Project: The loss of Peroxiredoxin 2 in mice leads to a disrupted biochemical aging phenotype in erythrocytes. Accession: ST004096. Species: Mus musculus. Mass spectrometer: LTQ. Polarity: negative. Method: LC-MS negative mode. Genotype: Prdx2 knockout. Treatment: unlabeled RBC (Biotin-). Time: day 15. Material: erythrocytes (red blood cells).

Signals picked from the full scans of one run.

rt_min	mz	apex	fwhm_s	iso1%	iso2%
0.29	122.3	1.4e4	6	-	-
0.55	264.9	2.9e5	3	4	2
0.55	530.8	3.5e4	2	10	7
0.56	132.1	5.5e4	3	-	-
0.56	339.0	1.8e4	3	8	-
0.58	191.0	2.9e4	3	-	-
0.58	185.1	2.7e4	3	-	-
0.58	463.9	1.7e4	2	-	-
0.59	362.7	1.9e4	2	-	-
0.59	354.1	1.6e4	3	-	-
0.60	289.1	5.3e4	3	8	-
0.60	122.5	2.2e4	3	-	-
0.60	386.9	3.1e4	3	9	-
0.60	484.7	2.9e4	3	12	12
0.60	117.1	2.6e4	3	-	-
0.60	171.1	2.0e4	4	-	-
0.60	582.6	1.8e4	3	15	-
0.61	195.0	4.2e5	3	-	-
0.61	292.8	2.4e5	2	2	4
0.61	390.6	2.2e5	3	1	4
0.61	488.5	1.4e5	2	2	4
0.61	143.0	9.3e4	3	6	-
0.61	586.4	5.5e4	2	-	-
0.61	684.4	1.9e4	3	-	-
0.61	130.1	1.9e4	3	-	-
0.63	506.0	1.6e4	2	8	-
0.63	146.1	5.3e4	3	-	-
0.63	244.0	2.3e4	2	-	-
0.63	175.1	1.8e4	3	-	-
0.64	133.0	2.3e5	2	-	-
0.64	99.2	2.1e5	3	3	-
0.64	611.1	1.6e5	3	22	-
0.64	708.7	6.2e4	2	33	13
0.64	229.9	2.5e4	2	-	-
0.64	207.0	2.4e4	2	-	-
0.64	806.5	1.7e4	1	-	-
0.64	341.7	1.5e4	2	-	-
0.65	132.2	4.7e4	3	-	-
0.65	462.5	3.1e4	2	-	-
0.65	182.0	2.9e4	2	-	-
0.65	168.0	2.3e4	2	-	-
0.65	459.8	2.0e4	4	-	-
0.65	165.1	1.8e4	4	-	-
0.65	461.8	1.6e4	2	-	-
0.65	267.1	1.4e4	2	-	-
0.65	195.9	8.7e4	2	19	-
0.65	193.8	7.0e4	2	-	-
0.65	302.9	4.0e4	2	-	-
0.65	517.2	3.7e4	2	-	-
0.65	515.3	3.4e4	2	-	-
0.65	141.0	2.7e4	3	-	-
0.65	464.4	2.1e4	4	-	-
0.66	197.8	4.0e4	2	-	-
0.66	565.1	2.8e4	5	-	-
0.66	159.0	2.7e4	3	-	-
0.66	460.6	2.1e4	4	-	-
0.66	463.6	1.6e4	3	-	-
0.66	140.2	1.4e4	3	-	-
0.67	109.0	2.5e4	2	-	-
0.67	216.9	2.0e4	1	-	-
0.67	201.0	1.9e4	5	-	-
0.67	111.0	1.9e4	1	-	-
0.67	199.0	1.5e4	5	-	-
0.68	135.0	1.4e5	2	-	-
0.68	119.1	7.8e4	2	-	-
0.68	137.0	6.1e4	2	-	-
0.68	125.1	6.0e4	2	17	-
0.68	633.2	4.2e4	2	-	-
0.68	202.9	3.3e4	2	-	-
0.68	127.1	2.9e4	2	-	-
0.68	221.0	2.1e4	2	-	-
0.68	192.8	2.1e4	1	-	-
0.68	252.7	1.6e4	2	-	-
0.68	435.9	1.4e4	2	-	-
0.68	412.6	1.4e4	2	-	-
0.68	305.3	1.9e5	2	19	-
0.68	228.8	9.1e4	4	-	-
0.68	366.5	8.5e4	2	-	-
0.68	346.9	6.0e4	2	-	-
0.68	266.8	5.2e4	2	-	-
0.68	482.5	4.8e4	2	-	-
0.68	650.1	4.5e4	2	52	-
0.68	350.7	4.2e4	2	-	-
0.68	219.0	4.1e4	5	-	-
0.68	566.2	3.9e4	2	-	-
0.68	282.7	3.8e4	2	-	-
0.68	234.9	3.5e4	1	-	-
0.68	404.6	3.3e4	2	-	-
0.68	428.5	3.3e4	2	-	-
0.68	634.3	3.2e4	2	-	-
0.68	708.7	3.2e4	4	-	-
0.68	606.6	3.1e4	3	-	-
0.68	129.1	3.1e4	3	-	-
0.68	649.2	3.0e4	4	-	-
0.68	465.8	2.9e4	2	-	-
0.68	500.7	2.9e4	2	-	-
0.68	626.4	2.8e4	4	-	-
0.68	548.4	2.7e4	2	-	-
0.68	484.5	2.6e4	4	-	-
0.68	488.5	2.6e4	2	-	-
